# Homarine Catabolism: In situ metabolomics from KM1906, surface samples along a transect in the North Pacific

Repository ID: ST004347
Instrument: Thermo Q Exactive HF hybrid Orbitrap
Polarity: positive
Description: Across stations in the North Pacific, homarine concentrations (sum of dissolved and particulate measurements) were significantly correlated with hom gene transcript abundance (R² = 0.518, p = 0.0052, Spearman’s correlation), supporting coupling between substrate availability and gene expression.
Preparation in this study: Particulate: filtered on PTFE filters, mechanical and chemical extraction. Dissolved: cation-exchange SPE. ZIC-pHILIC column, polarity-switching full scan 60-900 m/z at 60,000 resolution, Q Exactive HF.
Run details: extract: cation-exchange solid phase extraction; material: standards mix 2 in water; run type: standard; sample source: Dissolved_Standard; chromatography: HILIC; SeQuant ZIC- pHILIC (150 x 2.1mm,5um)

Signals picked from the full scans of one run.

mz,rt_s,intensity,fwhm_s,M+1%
126.075,386,4.9e4,31,-
202.992,386,2.6e4,26,-
343.154,386,2.4e4,23,-
246.243,386,2.1e4,10,-
200.968,386,2.1e4,39,-
68.050,386,2.0e4,37,-
225.146,387,4.5e4,36,-
318.028,387,3.7e4,53,-
84.058,387,3.2e4,6,-
137.130,387,3.1e4,6,-
469.115,387,2.6e4,42,-
136.961,387,2.4e4,10,-
355.934,387,2.4e4,6,-
104.037,387,2.0e4,9,-
136.630,388,3.6e4,29,-
156.150,388,2.5e4,30,-
75.094,388,2.0e4,11,-
62.982,389,8.3e4,75,-
314.147,389,2.2e4,41,-
139.050,389,8.3e4,33,-
296.070,389,7.4e4,25,-
139.046,389,4.3e4,19,-
178.986,389,4.2e4,95,-
229.073,389,2.5e4,23,-
166.123,390,1.7e5,4,-
252.109,390,9.2e4,3,-
438.379,390,2.3e4,10,-
709.515,390,2.0e4,15,-
477.108,390,2.0e4,7,-
178.072,391,1.3e5,32,-
439.101,391,8.7e4,61,-
241.155,391,8.1e4,125,-
244.191,391,6.1e4,144,-
474.894,391,3.0e4,44,-
340.348,391,2.8e4,20,-
167.107,391,2.4e4,8,-
265.177,391,2.3e4,21,-
432.238,391,2.2e4,12,-
183.101,392,6.5e4,29,-
273.084,393,4.7e4,26,-
186.995,393,2.7e4,15,-
88.022,393,2.3e4,24,-
387.026,393,2.3e4,12,-
160.031,394,1.6e5,31,-
360.987,394,3.4e4,66,-
357.098,394,2.3e4,7,-
181.010,395,1.4e5,30,-
223.977,395,6.2e4,221,-
198.128,395,2.9e4,22,-
216.067,395,2.4e4,10,-
181.014,395,2.3e4,25,-
141.983,395,2.1e4,26,-
119.035,396,1.1e5,18,-
240.142,396,7.2e4,116,-
313.176,396,3.2e4,30,-
227.250,396,3.1e4,12,-
478.865,396,2.9e4,9,-
95.086,397,3.3e4,20,-
311.040,397,2.4e4,18,-
324.217,397,2.2e4,16,-
110.035,399,1.3e5,33,-
121.065,399,5.5e4,8,-
160.025,399,5.0e4,29,-
87.045,399,4.5e4,14,-
99.092,399,2.5e4,13,-
198.149,399,2.3e4,23,-
201.058,399,2.2e4,20,-
173.129,399,1.4e5,6,-
314.092,399,3.5e4,9,-
154.072,399,3.5e4,26,-
138.066,399,3.4e4,40,-
193.134,399,3.0e4,31,-
219.048,399,3.0e4,11,-
225.135,399,2.8e4,15,-
241.112,399,2.6e4,11,-
117.066,399,2.6e4,5,-
160.062,399,2.1e4,12,-
366.373,399,2.0e4,8,-
147.080,399,2.0e4,6,-
123.055,400,1.2e5,30,-
98.072,400,1.1e5,88,-
139.988,400,5.2e4,87,-
103.087,400,4.6e4,12,-
110.072,400,4.1e4,19,-
113.071,400,3.2e4,11,-
139.053,400,3.1e4,7,-
106.066,400,3.1e4,13,-
151.097,400,2.8e4,30,-
236.113,400,2.8e4,40,-
286.213,400,2.7e4,12,-
108.081,400,2.5e4,16,-
178.123,400,2.3e4,10,-
91.051,400,2.1e4,10,-
142.004,400,2.1e4,9,-
210.135,401,1.2e5,34,-
96.056,401,6.8e4,8,-
120.056,401,6.2e4,10,-
260.151,401,3.8e4,34,-
367.094,401,3.7e4,16,-
112.087,401,3.6e4,15,-
226.053,401,3.2e4,20,-
298.027,401,2.6e4,22,-
183.161,401,2.6e4,9,-
125.082,401,2.5e4,10,-
109.102,401,2.0e4,8,-
249.135,402,5.6e4,26,-
148.035,402,2.5e4,13,-
104.107,402,2.5e4,12,-
469.115,402,2.4e4,5,-
154.086,402,2.2e4,10,-
214.984,402,2.1e4,23,-
105.045,403,4.8e4,34,-
111.067,403,4.0e4,7,-
84.057,403,3.3e4,16,-
271.117,403,2.7e4,6,-
200.968,403,2.2e4,7,-
107.061,404,3.8e4,10,-
366.212,405,3.3e4,14,-
149.060,405,3.2e4,24,-
226.180,406,6.8e4,97,-
148.112,406,3.2e4,42,-
172.097,406,3.1e4,19,-
127.445,406,2.8e4,5,-
230.916,406,2.0e4,9,-
113.048,407,1.1e5,4,-
164.079,407,5.8e4,30,-
115.095,407,3.3e4,16,-
226.211,407,2.9e4,12,-
135.102,407,2.7e4,10,-
332.186,407,2.5e4,7,-
411.056,408,9.1e4,160,-
177.055,408,3.9e4,89,-
120.066,408,3.5e4,17,-
219.048,408,3.5e4,11,-
116.071,408,3.0e4,14,-
84.058,409,3.2e4,13,-
60.058,409,2.7e4,18,-
75.094,409,2.3e4,5,-
127.445,409,3.6e4,4,-
360.180,409,3.1e4,45,-
186.995,409,3.0e4,12,-
265.104,409,3.0e4,37,-
493.327,409,2.4e4,7,-
122.060,409,2.4e4,11,-
270.071,410,1.3e5,9,-
248.089,410,7.8e4,14,-
208.935,410,3.6e4,25,-
391.961,410,3.4e4,6,-
478.865,410,3.1e4,9,-
341.159,411,8.1e4,23,-
144.102,411,3.5e4,22,-
316.188,411,2.6e4,5,-
135.036,411,2.2e4,5,-
100.113,412,1.5e5,409,-
126.702,412,6.7e4,20,-
235.081,412,4.8e4,18,-
88.051,412,4.0e4,50,-
142.123,412,3.7e4,29,-
174.132,412,2.9e4,22,-
87.045,413,3.2e4,5,-
134.063,414,7.7e4,95,-
111.056,414,4.2e4,24,-
93.045,414,3.6e4,11,-
343.154,414,3.3e4,13,-
335.978,415,5.9e4,54,-
143.154,415,5.1e4,64,-
199.054,415,3.9e4,8,-
68.025,416,3.6e4,5,-
123.950,416,3.1e4,5,-
503.119,417,5.9e4,20,-
413.052,417,5.1e4,15,-
256.166,417,3.8e4,72,-
80.948,417,2.8e4,9,-
294.952,417,1.3e5,28,-
186.953,417,5.1e4,32,-
86.097,417,5.0e4,31,-
467.119,417,4.4e4,45,-
116.071,417,3.1e4,6,-
227.247,418,5.7e4,20,-
104.107,418,3.9e4,7,-
225.207,419,1.3e5,145,-
153.077,419,1.1e5,23,-
325.114,419,5.7e4,34,-
107.967,419,5.5e4,32,-
112.359,419,4.5e4,14,-
87.056,419,4.2e4,14,-
69.045,420,5.2e4,36,-
157.108,420,4.4e4,23,-
208.127,420,4.1e4,12,-
156.014,421,1.2e5,24,-
168.099,421,9.6e4,19,-
358.090,421,9.1e4,13,-
227.244,421,6.4e4,32,-
250.051,421,5.3e4,45,-
116.053,421,3.5e4,7,-
236.113,421,3.0e4,13,-
186.076,422,1.1e5,17,-
239.119,422,8.8e4,17,-
112.113,422,8.1e4,14,-
127.149,422,8.0e4,6,-
